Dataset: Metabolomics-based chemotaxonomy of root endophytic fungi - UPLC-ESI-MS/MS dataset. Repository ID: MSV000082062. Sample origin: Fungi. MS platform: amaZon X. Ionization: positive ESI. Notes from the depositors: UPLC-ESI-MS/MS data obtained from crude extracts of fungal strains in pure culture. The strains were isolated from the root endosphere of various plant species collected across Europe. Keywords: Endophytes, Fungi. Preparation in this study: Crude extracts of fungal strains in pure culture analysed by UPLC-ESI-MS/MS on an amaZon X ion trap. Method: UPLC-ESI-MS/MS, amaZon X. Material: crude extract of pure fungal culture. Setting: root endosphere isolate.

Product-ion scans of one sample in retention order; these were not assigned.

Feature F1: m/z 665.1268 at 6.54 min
523.390:127 527.105:150 551.228:191 552.227:160 607.321:999 608.310:317 619.281:148 620.229:135 621.282:128 629.025:129 635.215:151 637.309:173 645.151:281 645.965:124 646.291:153 646.994:226 647.263:422 648.218:213

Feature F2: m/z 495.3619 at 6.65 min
141.081:124 157.019:117 171.067:95 173.152:152 199.079:153 217.079:294 259.177:94 273.188:340 283.204:236 291.209:241 301.096:380 315.241:128 319.213:999 337.130:195 476.270:161 477.270:344 478.223:150 479.208:247

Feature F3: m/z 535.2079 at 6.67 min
310.098:412 461.272:530 471.053:309 475.130:390 488.246:300 494.140:360 498.153:411 499.140:511 505.960:379 513.806:304 515.190:430 516.072:787 516.322:314 517.134:999 517.912:296 518.162:968 519.057:352 525.147:410

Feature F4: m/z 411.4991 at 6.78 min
123.156:66 138.998:999 140.012:432 159.079:71 273.123:102 396.159:52

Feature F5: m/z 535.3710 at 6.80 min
269.059:204 295.103:298 355.042:214 421.211:196 443.161:204 461.254:999 463.223:206 475.175:231 476.035:207 489.008:320 499.232:200 513.866:216 516.051:470 516.254:253 517.194:654 518.211:436 519.001:458 519.251:472

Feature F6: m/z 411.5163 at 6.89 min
139.050:999 140.020:354 141.066:127 249.022:71 273.054:132 285.077:69 289.136:73 299.176:69 325.186:88 353.149:103 376.138:120 383.133:106 388.743:100 392.189:348 393.162:559 394.120:110 395.306:133 396.066:143

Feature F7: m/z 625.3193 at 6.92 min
201.041:56 293.064:54 299.109:47 307.063:90 325.080:553 326.094:113 351.041:278 352.085:82 462.169:999 463.147:180 488.120:677 489.109:158

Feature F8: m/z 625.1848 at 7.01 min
325.061:476 350.995:108 408.335:90 462.151:960 463.120:229 482.208:85 488.130:999 489.173:130 496.138:85 545.330:84 551.153:97 578.129:159 587.936:98 590.154:92 606.222:282 606.912:136 607.270:283 607.989:125

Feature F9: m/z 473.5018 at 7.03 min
269.140:127 313.240:417 329.178:136 376.160:140 411.307:143 419.319:153 421.234:188 430.044:180 437.302:710 439.206:206 440.252:695 441.282:380 442.009:242 454.231:711 455.142:999 456.195:560 457.196:449 458.241:159

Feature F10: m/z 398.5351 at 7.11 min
131.077:140 141.928:137 157.029:182 159.117:207 211.198:133 227.074:125 253.093:280 327.271:274 353.087:152 357.054:145 362.170:123 368.200:157 375.771:205 379.035:193 380.102:999 381.221:240 383.150:129 387.657:154

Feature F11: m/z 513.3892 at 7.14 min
313.149:52 369.137:203 370.214:76 384.998:47 387.175:235 388.115:80 423.260:43 424.267:56 441.156:999 442.186:214 452.120:41 466.234:42 469.215:41 485.181:54 494.236:216 495.219:175 496.266:127 497.179:153

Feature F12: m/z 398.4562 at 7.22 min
221.080:46 269.148:80 338.048:46 356.230:61 361.210:52 379.187:152 380.159:999 381.179:297 382.170:125

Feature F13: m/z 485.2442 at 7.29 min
299.130:215 340.168:101 357.169:500 358.164:372 359.259:554 360.789:95 366.061:177 436.240:95 448.314:102 449.198:125 457.229:167 465.207:263 466.030:195 466.266:273 467.258:999 468.225:516 469.261:125 477.678:152

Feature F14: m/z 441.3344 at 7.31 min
155.031:209 211.071:414 225.074:190 247.099:187 263.145:261 265.148:229 267.141:214 329.238:999 347.190:821 348.159:210 365.172:208 380.920:180 387.222:238 405.168:519 421.243:265 422.183:538 423.198:913 424.201:484

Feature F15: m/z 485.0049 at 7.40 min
255.163:91 271.088:82 313.102:505 341.153:72 357.162:80 389.228:128 439.179:98 440.156:72 448.151:82 453.232:184 454.133:74 454.305:69 465.255:999 466.230:455 467.214:442 468.175:285 475.209:70 476.678:66

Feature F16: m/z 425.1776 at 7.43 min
227.129:129 263.143:100 267.116:92 284.253:95 286.120:95 295.138:109 379.332:179 387.256:127 389.243:262 390.258:116 395.207:141 405.231:638 406.267:430 407.254:999 407.961:116 408.231:152 409.213:104 423.172:226

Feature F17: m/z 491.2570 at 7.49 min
437.339:76 455.332:290 456.340:122 473.307:999 474.304:347

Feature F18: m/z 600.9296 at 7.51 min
375.129:268 389.189:255 439.263:154 460.291:394 488.184:637 489.150:164 502.193:444 528.301:180 556.294:671 557.279:233 573.275:979 574.290:209 581.230:325 582.159:239 583.159:344 583.362:151 584.227:182 599.248:999

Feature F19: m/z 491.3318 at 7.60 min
189.182:41 233.164:50 235.112:205 287.156:42 357.057:46 430.237:89 431.165:43 437.284:86 444.120:56 454.256:44 455.218:122 456.212:77 469.209:49 472.322:199 473.288:999 474.296:232 475.203:73

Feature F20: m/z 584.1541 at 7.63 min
262.022:219 408.335:244 424.273:248 525.178:235 529.127:241 539.145:330 542.019:284 548.908:296 553.246:411 554.332:515 564.891:376 565.171:999 565.670:342 566.179:972 566.354:335 567.288:842 568.186:385 574.700:675

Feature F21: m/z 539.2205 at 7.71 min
168.984:207 213.030:121 247.022:111 305.077:106 341.089:999 367.112:711 393.133:441 394.211:108 458.992:112 477.222:134 492.338:139 497.200:111 505.199:144 519.196:276 520.227:276 521.098:271 521.306:154 522.165:423

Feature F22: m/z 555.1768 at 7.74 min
365.166:350 410.279:258 412.113:205 443.108:328 469.292:206 492.155:292 494.206:224 495.229:328 508.064:197 509.057:306 511.269:205 512.361:221 520.253:241 529.077:481 536.177:517 537.151:999 538.195:726 544.178:227

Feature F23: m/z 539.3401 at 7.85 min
215.097:425 233.070:320 251.991:276 415.162:306 464.803:258 479.097:245 481.224:271 493.166:267 495.077:287 497.268:284 508.226:356 520.239:976 521.173:573 522.043:260 522.300:463 522.991:496 523.215:999 529.149:249

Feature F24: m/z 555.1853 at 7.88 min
355.192:159 371.209:175 410.221:158 495.062:152 497.170:247 502.307:150 509.139:166 511.138:152 512.262:184 519.014:148 535.535:220 535.899:175 536.210:462 537.182:850 538.211:999 538.373:254 539.217:315 542.929:196

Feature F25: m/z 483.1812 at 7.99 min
310.993:71 338.128:62 339.035:82 353.108:75 384.200:58 437.205:106 449.257:68 451.324:139 451.967:77 452.223:69 453.112:61 462.443:61 463.186:232 464.199:351 465.264:999 465.871:56 466.273:484 467.282:425

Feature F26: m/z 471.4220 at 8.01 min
209.114:163 271.188:182 344.045:199 393.112:142 411.220:264 417.180:128 423.256:152 425.329:289 434.225:162 435.225:314 436.223:178 452.250:453 452.751:251 453.221:999 453.935:175 454.233:390 455.233:233 459.209:144

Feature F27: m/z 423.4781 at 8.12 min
157.048:221 223.013:255 241.039:213 295.104:343 299.233:386 319.200:183 324.314:530 351.082:270 369.061:921 370.197:181 382.140:250 387.204:206 389.306:200 398.306:199 404.262:375 405.257:999 406.160:233 407.203:319

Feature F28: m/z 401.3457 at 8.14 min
129.048:153 183.071:76 201.069:999 202.072:112 255.070:46 311.042:170 329.032:369 365.059:56 382.115:49 383.183:164

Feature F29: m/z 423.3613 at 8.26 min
223.094:85 239.125:74 249.060:104 251.144:104 269.105:137 275.115:64 277.080:100 282.024:77 291.156:110 295.105:67 324.387:159 369.068:168 387.214:175 388.150:64 403.195:181 404.213:182 405.240:999 406.260:248

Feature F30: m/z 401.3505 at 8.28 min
129.007:118 182.962:147 195.034:51 201.068:999 202.016:54 211.998:53 255.153:261 256.157:88 311.169:65 329.100:146 343.210:49 355.199:85 356.083:52 370.022:81 382.114:54 383.168:226 384.207:78 385.164:57

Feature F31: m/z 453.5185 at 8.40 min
208.136:133 279.116:144 284.177:220 311.130:203 391.247:123 392.222:105 394.075:172 407.210:189 408.241:153 409.124:174 417.219:634 418.281:338 419.215:148 434.182:301 435.202:999 436.156:630 436.322:354 437.157:376

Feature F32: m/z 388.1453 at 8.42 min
171.990:113 267.091:91 273.173:97 277.171:181 328.254:95 329.223:131 331.070:536 332.198:142 341.047:102 341.380:92 350.253:117 368.049:103 369.153:385 370.210:999 371.139:285 371.426:117 377.682:120 384.937:103

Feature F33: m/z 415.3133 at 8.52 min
119.060:999 120.084:86 127.049:52 133.078:126 247.075:70 277.003:191 279.059:43 295.057:302 397.178:133 398.038:43

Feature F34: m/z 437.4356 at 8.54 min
169.022:43 195.202:46 196.222:55 243.032:70 303.081:999 304.094:115 343.665:77 361.334:61 379.183:61 390.211:51 391.225:47 393.115:87 418.319:100 419.225:90 420.180:62 420.892:56 421.273:56 422.241:43

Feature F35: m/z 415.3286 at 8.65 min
119.084:999 120.072:82 127.019:101 133.062:105 277.061:167 279.999:48 295.049:352 296.068:52 324.296:49 343.296:66 370.255:40 371.268:40 380.225:56 395.300:153 396.182:55 397.176:350 398.071:77 400.991:45

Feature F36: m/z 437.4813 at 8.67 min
210.092:123 249.102:124 269.150:122 295.172:148 298.268:196 303.052:999 304.132:346 347.097:122 377.207:178 390.247:133 392.282:143 403.111:142 407.202:129 418.169:201 419.263:466 420.270:469 421.241:287 428.210:191

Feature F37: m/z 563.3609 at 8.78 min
236.085:60 465.125:73 491.070:219 492.139:80 519.193:999 520.207:253 545.125:50

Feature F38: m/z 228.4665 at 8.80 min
105.105:169 130.991:574 145.144:253 166.991:695 169.115:439 171.051:257 172.115:999 182.115:891 191.020:282 200.178:405 210.831:91

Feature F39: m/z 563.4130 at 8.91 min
363.161:82 377.101:89 417.115:87 426.223:87 465.177:108 489.346:84 491.126:319 519.223:999 520.058:135 520.263:179 521.138:115 544.152:158 545.123:135 545.313:104 545.780:78 546.205:162 547.252:141 548.742:76

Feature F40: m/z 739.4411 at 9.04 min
341.055:141 367.087:200 369.103:669 370.128:80 393.107:86 395.108:793 396.057:193 413.228:82 421.105:150 513.058:73 539.115:135 541.114:741 567.170:999 568.145:227 593.190:253 719.372:156 720.293:176 721.187:164

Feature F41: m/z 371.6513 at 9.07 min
212.865:74 233.226:68 241.998:174 253.084:152 256.110:117 268.211:999 269.228:98 272.176:128 302.155:134 305.335:73 311.138:72 312.093:103 335.246:95 347.241:65 352.119:104 353.251:400 354.199:254 365.210:77

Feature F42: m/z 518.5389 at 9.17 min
184.030:176 221.048:52 500.288:999 501.312:321 502.285:59

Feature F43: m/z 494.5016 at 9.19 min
184.031:756 185.016:115 325.173:43 341.260:182 433.310:48 435.359:68 457.252:46 458.143:50 464.205:40 464.764:41 475.223:217 476.275:999 477.311:324 478.197:86 478.424:52 482.834:58

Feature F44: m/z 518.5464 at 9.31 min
184.067:339 287.139:97 337.973:79 398.116:89 403.269:83 457.921:90 458.190:280 458.393:112 473.314:82 481.579:110 482.224:93 483.292:97 484.276:88 499.299:510 500.251:999 501.304:795 502.242:341 505.553:96

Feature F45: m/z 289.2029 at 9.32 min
177.029:214 227.100:160 233.042:999 241.085:48 251.117:105 252.035:57 269.143:870 270.172:330 271.116:94

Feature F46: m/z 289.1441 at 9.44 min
106.073:42 143.064:47 145.129:98 176.975:166 190.997:46 195.086:54 203.149:50 203.959:57 213.243:53 227.119:79 229.054:203 233.053:999 241.091:88 243.102:96 251.116:51 269.142:701 270.188:132 271.124:279

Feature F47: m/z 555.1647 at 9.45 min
259.041:88 261.091:81 289.098:999 290.111:99 325.208:104 347.115:93 355.181:55 399.116:51 426.340:53 469.324:70 509.051:100 515.834:72 532.799:52 536.309:65 537.316:173 538.235:98 539.149:79 546.678:50

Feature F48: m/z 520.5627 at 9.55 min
184.028:999 185.001:45 502.270:791 502.606:88 503.344:144

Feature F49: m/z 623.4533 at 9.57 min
335.163:140 369.141:409 370.109:135 423.154:999 424.082:268 441.190:254 477.223:628 495.227:296 551.194:810 552.220:136 569.225:959 570.137:151 576.170:155 604.273:224 605.124:502 605.360:149 606.273:148 606.588:146

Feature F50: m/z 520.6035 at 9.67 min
184.045:231 502.278:999 503.253:288 504.321:41

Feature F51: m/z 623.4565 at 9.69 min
349.083:158 419.176:102 423.194:73 469.118:80 551.149:48 569.193:64 576.111:46 592.382:85 593.350:62 621.337:999

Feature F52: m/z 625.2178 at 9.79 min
192.975:66 229.145:41 262.990:61 299.083:92 349.121:999 350.147:176 351.130:97 419.164:517 420.165:70 421.070:60 468.150:87 469.135:442 470.119:92 471.074:82 542.266:53 606.243:45 610.492:48

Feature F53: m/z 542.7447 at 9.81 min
331.172:57 370.139:59 419.180:45 427.182:47 431.101:54 452.264:48 483.211:986 484.244:223 485.098:53 499.347:65 508.323:165 509.033:62 523.174:154 524.317:249 525.302:164 526.325:999 532.175:92 533.796:51

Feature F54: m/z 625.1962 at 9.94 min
349.121:519 350.111:188 369.070:495 375.131:229 419.194:706 423.203:944 469.150:404 477.258:253 513.272:170 549.393:999 550.399:298 569.178:251 604.679:180 605.421:490 606.385:434 607.346:621 608.352:228 623.304:259

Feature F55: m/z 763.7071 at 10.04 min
423.180:79 441.190:105 465.125:59 491.157:75 495.218:50 519.201:67 545.176:105 563.172:99 665.186:100 691.196:301 692.302:124 719.293:999 720.289:361 721.292:82

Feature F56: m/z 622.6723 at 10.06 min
236.048:999 237.071:108 238.072:113 294.099:170 477.199:57 548.395:148 549.446:56 551.205:46 576.460:66 595.397:40 603.211:46 604.306:108 604.577:45 605.353:198

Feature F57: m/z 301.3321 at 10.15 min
170.991:120 185.116:67 200.178:95 213.053:55 215.053:41 245.027:999 245.909:46 255.959:68 273.053:85 282.161:51 283.087:110

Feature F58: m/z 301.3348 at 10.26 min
170.968:423 199.085:212 211.053:426 230.209:331 232.178:221 241.178:332 242.303:282 244.952:999 245.118:360 246.059:225 255.186:292 263.272:252 271.152:109 274.147:88 281.240:125 282.136:292 284.343:302

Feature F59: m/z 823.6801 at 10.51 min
369.111:145 423.162:353 441.176:129 477.219:295 551.220:122 569.190:618 570.195:135 619.318:94 623.236:999 624.207:224 677.304:633 678.337:188 695.257:219 696.330:83 751.273:390 752.313:184 769.264:545 770.245:222

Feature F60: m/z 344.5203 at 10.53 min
102.138:532 120.108:999 262.147:50 282.262:67 300.311:788 301.297:126 320.116:48 325.150:59 327.154:42

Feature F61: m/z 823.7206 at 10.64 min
406.184:732 407.201:498 423.224:265 508.229:333 569.160:418 591.324:340 623.244:814 624.312:290 677.332:540 719.384:432 751.275:450 769.262:355 770.277:270 793.534:266 804.403:599 805.409:999 806.462:858 820.506:437

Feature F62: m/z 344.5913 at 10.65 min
102.122:752 102.925:60 120.105:999 283.292:49 300.303:778 301.322:316 325.085:43 327.066:42 327.260:44 336.771:49

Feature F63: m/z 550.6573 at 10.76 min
236.055:999 237.086:110 238.081:279 294.074:645 295.166:74 532.293:49

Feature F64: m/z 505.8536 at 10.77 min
192.994:116 229.127:55 299.103:727 300.133:89 348.047:83 349.137:999 350.132:272 351.058:117

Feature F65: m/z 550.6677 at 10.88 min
236.048:999 237.058:209 238.087:257 272.091:78 273.046:240 294.080:470 299.141:345 300.102:124 343.176:516 344.162:100 349.074:350 393.163:401 394.111:112 490.981:79 531.388:175 532.356:122 533.252:222 534.389:101

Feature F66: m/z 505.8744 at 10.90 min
192.915:63 229.128:52 299.118:541 300.104:53 301.129:52 348.148:73 349.070:999 350.142:232 351.068:60 381.153:53 486.243:78 487.207:54 488.268:65 489.211:184

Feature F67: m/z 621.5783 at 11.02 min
307.104:999 308.143:124 365.166:114 366.081:61 545.420:139 548.354:56 549.371:69 577.216:140 582.191:361 583.310:121 584.245:841 585.329:736 586.247:254 587.334:62 602.203:84 603.341:173 604.327:147 619.278:60

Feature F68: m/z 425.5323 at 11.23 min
281.071:90 283.195:53 301.148:44 309.122:64 324.329:149 365.152:999 366.154:263 407.272:155 408.267:44 409.286:61

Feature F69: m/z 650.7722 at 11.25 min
236.062:677 237.001:64 238.038:102 294.128:126 551.376:59 574.361:613 575.300:999 576.357:210 577.396:47 588.334:40 604.427:139 611.223:67 612.200:48 613.316:86 631.305:69 632.387:109 633.329:60 634.252:58

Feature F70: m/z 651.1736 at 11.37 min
236.052:146 237.069:124 294.071:44 295.081:56 379.298:41 435.323:218 477.417:72 505.348:999 506.380:284 523.389:411 524.377:111 575.290:136 615.369:159 623.401:93 632.423:51 633.270:43 634.349:69

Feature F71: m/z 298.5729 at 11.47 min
141.115:481 186.958:155 200.928:437 217.209:226 227.114:120 239.177:487 244.147:210 262.178:529 263.176:202 269.333:263 270.334:413 279.100:819 279.224:171 280.272:999 281.083:162 282.305:573

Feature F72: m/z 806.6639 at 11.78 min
266.093:111 284.120:45 384.138:755 385.131:184 402.150:55 545.208:359 546.239:100 645.237:999 646.181:296 647.260:42

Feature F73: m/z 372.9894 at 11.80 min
120.102:622 121.010:83 245.053:75 267.241:63 269.168:50 310.357:156 314.303:74 316.209:55 319.303:65 325.227:206 327.271:132 328.327:999 329.374:213 335.245:78 353.264:178 354.366:113 355.116:119 369.194:89

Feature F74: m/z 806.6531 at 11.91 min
256.893:89 266.082:108 267.070:46 380.234:68 384.171:877 385.116:203 386.124:53 449.204:62 545.174:290 546.152:97 645.223:999 646.211:221 647.305:65 768.380:55 769.370:58 786.398:123 787.348:130 788.338:72
